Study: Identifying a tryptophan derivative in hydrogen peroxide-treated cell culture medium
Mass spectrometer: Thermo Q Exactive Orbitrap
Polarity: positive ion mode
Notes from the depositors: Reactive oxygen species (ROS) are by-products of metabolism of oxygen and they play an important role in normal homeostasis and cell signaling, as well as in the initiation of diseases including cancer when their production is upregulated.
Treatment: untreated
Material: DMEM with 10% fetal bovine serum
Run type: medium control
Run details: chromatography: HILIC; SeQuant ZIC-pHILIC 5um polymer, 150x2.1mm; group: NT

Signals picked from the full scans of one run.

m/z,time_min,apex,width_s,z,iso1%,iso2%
186.9435,25.11,3.6e5,25,-,-,-
140.9712,25.11,2.6e5,17,-,-,-
600.2822,25.11,1.6e5,40,1,29,-
180.9633,25.11,1.0e5,22,-,-,-
203.9549,25.11,9.0e4,23,-,-,-
136.9495,25.11,7.9e4,17,-,-,-
142.9477,25.11,3.1e4,17,-,-,-
124.0040,25.11,2.9e4,21,-,-,-
185.1267,25.11,2.8e4,30,-,-,-
120.9723,25.13,2.7e5,21,1,10,-
162.9286,25.13,1.9e5,22,-,-,-
112.9800,25.13,8.8e4,13,-,-,-
175.1185,25.13,6.3e4,33,-,-,-
142.9384,25.13,5.2e4,25,-,-,-
137.9836,25.18,1.5e5,25,-,-,-
122.0064,25.20,2.3e5,25,-,-,-
96.9577,25.22,1.1e5,24,-,-,-
139.0500,25.27,5.5e4,43,-,-,-
212.0396,25.31,3.8e4,18,-,-,-
120.0237,25.36,9.5e4,23,-,-,-
124.0412,25.38,1.2e5,22,-,-,-
84.9118,25.38,9.8e4,13,-,-,-
406.1881,25.38,5.8e4,19,2,33,-
334.8728,25.38,3.8e4,10,-,-,-
142.0515,25.38,3.8e4,21,-,-,-
212.1519,25.38,3.4e4,18,-,-,-
82.0144,25.38,3.3e4,22,-,-,-
157.0282,25.38,2.8e4,17,-,-,-
356.8548,25.38,2.8e4,10,-,-,-
250.8909,25.40,1.6e5,10,-,-,-
290.8833,25.40,6.6e4,8,-,-,-
197.0163,25.40,5.8e4,24,-,-,-
116.0021,25.40,5.5e4,21,-,-,-
198.0004,25.40,4.8e4,17,-,-,-
312.8910,25.40,4.7e4,10,-,-,-
294.1537,25.40,3.9e4,211,-,-,-
284.8665,25.40,3.5e4,10,-,-,-
86.9092,25.40,3.1e4,17,-,-,-
242.9097,25.40,2.8e4,10,-,-,-
184.9196,25.43,2.2e5,10,-,-,-
